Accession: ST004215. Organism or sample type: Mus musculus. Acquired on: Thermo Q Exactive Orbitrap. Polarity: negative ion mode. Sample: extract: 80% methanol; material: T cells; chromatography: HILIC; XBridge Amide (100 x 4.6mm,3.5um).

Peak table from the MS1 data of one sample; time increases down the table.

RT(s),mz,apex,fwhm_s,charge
1152,141.023,2.4e4,24,-
1154,61.988,1.2e5,391,-
1154,89.035,6.1e4,16,-
1154,156.998,5.1e4,21,-
1155,88.937,2.2e5,7,-
1155,128.042,2.2e4,14,-
1157,120.038,2.2e5,16,-
1157,89.047,1.6e5,17,-
1157,89.034,9.5e4,29,-
1157,89.015,9.0e4,31,-
1157,130.128,5.9e4,26,-
1159,88.936,1.5e5,7,-
1161,99.020,5.1e4,513,-
1161,131.076,3.5e4,82,-
1162,100.004,8.8e4,549,-
1162,127.001,4.1e4,85,-
1164,74.025,3.9e5,59,-
1164,130.083,1.2e5,29,-
1164,131.066,3.4e4,75,-
1164,173.101,3.3e4,24,-
1164,129.031,2.3e4,14,-
1168,129.019,1.3e5,47,-
1168,116.068,5.1e4,19,-
1168,129.051,4.3e4,107,-
1168,141.056,2.1e4,166,-
1169,83.025,7.5e4,502,-
1169,116.067,5.5e4,45,-
1169,99.009,3.1e4,113,-
1169,141.011,2.4e4,66,-
1169,131.046,2.1e4,40,-
1171,60.019,3.6e4,12,-
1173,132.868,1.4e5,33,-
1173,89.034,8.2e4,16,-
1173,60.993,7.9e4,111,-
1173,136.863,4.3e4,31,-
1173,116.105,2.5e4,69,-
1175,115.941,2.9e4,42,-
1175,138.031,2.1e4,43,-
1175,132.030,2.1e4,56,-
1176,89.047,1.5e5,24,-
1176,176.843,2.2e4,62,-
1176,129.062,2.1e4,26,-
1176,208.073,2.1e4,45,-
1178,132.075,3.0e5,303,-
1178,89.113,2.2e5,14,-
1178,127.001,3.7e4,19,-
1178,190.108,2.3e4,47,-
1178,284.267,2.3e4,42,-
1178,94.030,2.2e4,36,-
1180,134.865,8.7e4,31,-
1180,160.911,3.9e4,69,-
1180,293.176,3.3e4,68,-
1182,89.002,1.8e5,33,-
1182,92.975,5.3e4,488,-
1182,158.912,4.6e4,97,-
1182,198.113,2.2e4,21,-
1183,116.076,5.7e4,36,-
1183,151.051,5.3e4,526,-
1187,117.056,4.1e5,152,1
1187,156.998,5.6e4,16,-
1188,124.040,4.5e5,440,-
1188,136.007,2.5e4,224,-
1188,173.118,2.4e4,42,-
1188,152.047,2.2e4,59,-
1190,89.036,4.8e4,23,-
1190,141.023,2.3e4,14,-
1195,130.083,1.1e5,7,-
1195,130.104,3.1e4,31,-
1197,88.936,3.0e5,7,-
1197,131.035,2.1e5,45,-
1197,129.931,9.6e4,17,-
1197,129.051,4.9e4,36,-
1197,119.030,4.4e4,26,-
1197,131.066,4.2e4,54,-
1197,89.201,2.3e4,19,-
1199,77.016,2.9e4,106,-
1199,138.056,2.4e4,118,-
1201,89.034,1.2e5,17,-
1201,119.039,5.4e4,66,-
1202,208.934,1.6e5,121,-
1202,252.978,4.2e4,26,-
1204,97.041,1.3e5,582,-
1204,123.028,9.6e4,503,-
1204,130.243,9.5e4,40,-
1204,210.932,5.9e4,113,-
1204,128.901,4.0e4,10,-
1204,141.030,4.0e4,112,-
1204,129.209,3.4e4,38,-
1204,131.228,2.6e4,19,-
1204,129.095,2.2e4,76,-
1206,130.051,2.5e5,69,-
1206,89.047,1.7e5,17,-
1206,156.998,5.1e4,14,-
1206,127.001,4.1e4,23,-
1206,130.105,3.9e4,9,-
1206,187.042,3.1e4,55,-
1207,117.056,4.5e5,42,-
1207,130.083,1.2e5,14,-
1207,116.068,5.5e4,24,-
1207,129.051,5.2e4,54,-
1207,145.087,4.4e4,331,-
1207,159.103,4.0e4,259,-
1207,152.002,3.9e4,63,-
1207,91.055,2.5e4,69,-
1207,159.030,2.1e4,59,-
1209,89.015,8.3e4,28,-
1209,89.034,7.5e4,26,-
1209,130.071,2.9e4,12,-
1209,175.061,2.5e4,33,-
1211,111.009,1.7e5,7,-
1211,131.084,5.2e4,21,-
1211,116.076,4.7e4,42,-
1211,179.056,4.7e4,433,-
1211,119.039,4.1e4,19,-
1213,85.030,2.8e4,98,-
1215,89.047,1.4e5,14,-
1216,141.011,2.2e4,9,-
1218,173.009,4.0e5,26,1
1218,129.019,2.1e5,30,-
1218,112.040,1.6e5,72,-
1218,187.001,8.6e4,228,-
1218,90.031,2.5e4,9,-
1220,89.113,3.5e5,7,-
1220,194.946,1.5e5,14,-
1220,88.937,1.4e5,26,-
1220,190.018,9.5e4,30,-
1220,134.895,8.9e4,16,-
1220,178.973,8.3e4,26,-
1220,130.243,7.6e4,9,-
1220,78.959,6.6e4,12,-
1220,119.171,5.4e4,9,-
1220,129.210,4.9e4,9,-
1220,88.849,4.2e4,10,-
1220,131.229,3.8e4,7,-
1220,133.076,3.7e4,212,-
1220,103.004,3.6e4,40,-
1220,176.936,3.3e4,32,-
1220,174.947,2.8e4,16,-
1220,128.187,2.4e4,12,-
1221,98.967,3.1e5,172,-
1221,120.038,2.9e5,49,-
1221,217.003,1.9e5,143,1
1221,131.035,1.8e5,12,-
1221,89.002,1.4e5,18,-
1221,130.082,6.6e4,48,-
1221,119.030,4.4e4,44,-
1221,118.900,2.6e4,12,-
1221,170.902,2.1e4,11,-
1223,98.972,4.1e4,12,-
1223,174.992,3.6e4,60,-
1223,128.030,2.4e4,74,-
1223,176.949,2.1e4,12,-
1229,89.047,1.4e5,12,-
1230,89.113,1.5e5,14,-
1232,130.092,6.1e4,80,-
1234,89.035,8.3e4,9,-
1236,119.039,5.3e4,57,-
1237,124.040,4.8e5,60,-
1237,117.056,4.2e5,21,-
1237,119.031,5.1e4,32,-
1237,116.068,3.1e4,30,-
1237,90.031,2.3e4,23,-
1239,89.112,2.1e5,11,-
1241,89.047,1.1e5,9,-
1241,89.015,7.0e4,27,-
1241,131.066,4.3e4,55,-
1243,92.035,4.6e5,14,-
1243,129.051,5.3e4,41,-
1245,131.035,1.5e5,61,1
1245,129.062,2.3e4,160,-
1248,89.002,1.1e5,25,-
1248,85.066,2.2e4,119,-
1253,88.937,8.0e4,12,-
1253,130.092,6.0e4,122,-
1253,131.076,4.7e4,236,-
1253,130.094,2.7e4,41,-
1255,130.083,5.8e4,21,-
1255,129.052,4.9e4,23,-
1257,88.936,1.8e5,18,-
1257,89.035,5.3e4,9,-
1257,118.898,4.0e4,16,-
1257,128.901,3.1e4,25,-
1257,130.913,2.6e4,23,-
1259,89.028,2.6e5,41,-
1259,89.113,2.1e5,21,-
1259,89.047,9.4e4,18,-
1261,124.040,4.8e5,30,-
1261,89.034,6.0e4,18,-
1262,92.035,4.3e5,23,-
1262,119.000,2.7e4,77,-
1264,89.002,1.1e5,7,-
1266,89.014,4.1e4,12,-
1268,119.031,5.4e4,16,-
1268,130.083,4.4e4,9,-
1269,131.060,4.9e4,240,-
1273,131.090,4.9e5,14,-
1273,130.051,1.5e5,20,-
1275,89.113,1.4e5,20,-
1275,119.039,5.8e4,63,-
1277,92.035,3.7e5,20,-
1278,119.071,2.7e4,54,-
1282,89.002,9.9e4,12,-
1282,129.019,9.0e4,38,-
1282,89.034,6.3e4,16,-
1284,88.936,9.1e4,18,-
1287,119.030,5.8e4,39,-
1291,89.028,1.8e5,21,-
1291,89.047,9.6e4,23,-
1293,130.051,1.2e5,18,-
1293,116.076,2.5e4,36,-
1294,124.040,4.4e5,22,-
1294,129.060,4.2e4,200,-
1296,131.035,1.2e5,11,-
1296,131.078,2.6e4,78,-
1298,89.015,4.8e4,29,-
1300,89.036,3.4e4,13,-
1302,103.040,3.8e5,116,-
1302,129.051,4.3e4,34,-
1303,89.034,4.7e4,27,-
1305,119.031,5.8e4,27,-
1307,89.022,1.8e5,24,-
1307,89.048,8.9e4,38,-
1311,92.035,3.4e5,36,-
1311,131.035,1.1e5,18,-
1311,130.051,1.1e5,13,-
1311,119.039,6.4e4,54,-
1313,89.015,5.3e4,16,-
1313,89.034,4.4e4,24,-
1314,88.936,9.9e4,27,-
1314,145.051,6.1e4,13,-
1314,118.900,2.7e4,44,-
1316,88.937,7.3e4,22,-
1316,119.030,6.5e4,34,-
1316,129.051,3.9e4,49,-
1320,130.083,3.6e4,45,-
1322,89.016,3.7e4,16,-
1322,119.070,3.3e4,13,-
1324,124.040,4.5e5,16,-
1324,130.051,1.2e5,38,-
1324,89.047,9.5e4,5,-
1324,129.019,8.9e4,63,-
1324,145.051,5.4e4,33,-
1327,119.030,6.0e4,11,-
1331,130.082,4.1e4,40,-
1331,131.067,3.3e4,45,-
1336,124.040,4.5e5,7,-
1336,119.030,5.9e4,29,-
1338,119.020,2.1e4,27,-
1340,75.009,3.8e5,40,-
1340,119.031,5.6e4,13,-
1340,129.051,3.5e4,45,-
1340,131.067,3.1e4,38,-
1342,92.035,2.8e5,36,-
1342,130.083,4.2e4,7,-
1342,131.067,3.1e4,34,-
1343,89.113,1.3e5,11,-
1343,131.035,1.0e5,15,1
1343,119.171,5.1e4,13,-
1343,131.229,2.4e4,56,-
1345,119.069,3.4e4,18,-
1351,89.015,4.0e4,13,-
1354,89.035,3.9e4,11,-
1356,87.009,4.5e5,25,-
1356,89.022,1.5e5,29,-
1356,88.936,1.0e5,25,-
1356,118.898,4.9e4,23,-
1356,129.931,2.2e4,60,-
1356,119.173,2.1e4,9,-
1358,131.035,1.1e5,51,-
1358,89.002,7.2e4,11,-
1358,89.048,7.0e4,31,-
1360,130.082,3.3e4,20,-
1360,129.051,3.2e4,18,-
1363,131.091,3.2e5,11,-
1363,145.051,4.6e4,16,-
1363,127.001,2.3e4,76,-
1365,89.047,6.1e4,11,-
1367,89.034,4.0e4,44,-
1367,119.050,2.2e4,25,-
1371,124.040,4.4e5,15,-
1371,92.035,2.4e5,36,-
1371,117.056,2.2e5,49,-
1371,119.001,2.9e4,34,-
1372,119.031,6.8e4,31,-
1374,145.051,4.1e4,9,-
1378,124.040,4.3e5,7,-
1380,87.009,4.2e5,18,-
1380,88.936,1.1e5,11,-
1380,129.019,7.8e4,36,-
1380,118.898,6.2e4,13,-
1380,130.083,3.4e4,34,-
1381,89.047,5.5e4,18,-
1381,129.051,3.3e4,111,-
1381,89.033,3.2e4,11,-
1383,145.051,3.9e4,88,-
1383,119.070,3.4e4,20,-
1383,129.062,2.9e4,15,-
1385,124.040,4.3e5,11,-
1385,60.993,1.4e5,132,-
1387,119.031,7.5e4,20,-
1387,130.082,3.4e4,31,-
1387,119.026,2.3e4,7,-
1389,89.047,5.8e4,7,-
1390,130.051,9.6e4,44,-
1390,89.015,3.1e4,22,-
1392,119.031,8.6e4,26,-
1394,89.002,6.0e4,22,-
1398,87.009,4.0e5,24,-
1398,89.113,1.3e5,26,-
1398,88.936,9.9e4,27,-
1398,118.898,7.1e4,33,-
1398,128.901,2.2e4,51,-
1400,89.022,1.1e5,33,-
1400,89.015,3.1e4,13,-
1401,90.028,5.0e5,16,-
1401,89.035,2.9e4,42,-
1403,124.040,4.3e5,15,-
1405,129.931,2.5e4,26,-
1405,158.995,2.3e4,95,-
1407,131.035,7.1e4,13,-
1407,89.114,5.2e4,11,-
1411,89.002,5.0e4,16,-
1412,119.001,3.3e4,20,-
1416,129.019,7.1e4,59,-
1416,130.083,2.6e4,36,-
1418,124.040,4.4e5,20,-
1418,87.009,3.6e5,7,-
1418,119.031,8.0e4,46,-
1418,119.019,3.2e4,7,-
1420,119.070,4.2e4,28,-
1420,130.092,2.8e4,31,-
1422,130.082,2.7e4,29,-
1431,89.022,9.6e4,31,-
1431,89.002,4.6e4,17,-
1431,119.041,3.3e4,29,-
1433,87.009,3.2e5,64,-
1434,131.091,2.3e5,31,-
1436,130.051,7.6e4,42,1
1436,130.093,2.8e4,13,-
1436,89.035,2.3e4,13,-
1438,124.040,4.5e5,28,-
1438,98.967,2.7e5,28,-
1438,75.009,2.3e5,40,-
1438,89.002,4.0e4,13,-
1440,119.031,7.5e4,28,-
1442,119.001,3.0e4,13,-
1445,89.047,4.3e4,33,-
1447,119.171,8.7e4,9,-
1447,131.035,6.4e4,7,-
1453,60.993,1.8e5,68,-
1457,98.967,2.7e5,18,-
1460,114.980,2.1e4,68,-
1464,131.035,6.1e4,18,-
1464,158.970,2.3e4,66,-
1466,129.052,2.2e4,11,-
1473,124.040,5.0e5,22,-
1473,130.051,6.9e4,13,-
1473,176.843,2.1e4,36,-
1475,60.993,2.7e5,36,-
1475,166.984,1.2e5,268,-
1475,227.005,1.0e5,266,-
1477,94.981,1.7e5,202,-
1478,220.971,1.1e5,23,-
1480,119.069,5.7e4,16,-
1482,131.091,2.6e5,25,-
1484,222.968,4.3e4,22,-
1484,173.957,2.4e4,18,-
1486,131.035,7.1e4,18,-
1486,130.082,3.1e4,42,-
1487,291.027,1.2e5,22,-
1487,118.999,5.4e4,14,-
1487,232.925,4.1e4,23,-
1489,391.021,8.5e4,23,-
1489,130.092,3.1e4,47,-
1493,126.905,3.1e5,23,-
1493,112.986,1.9e5,23,-
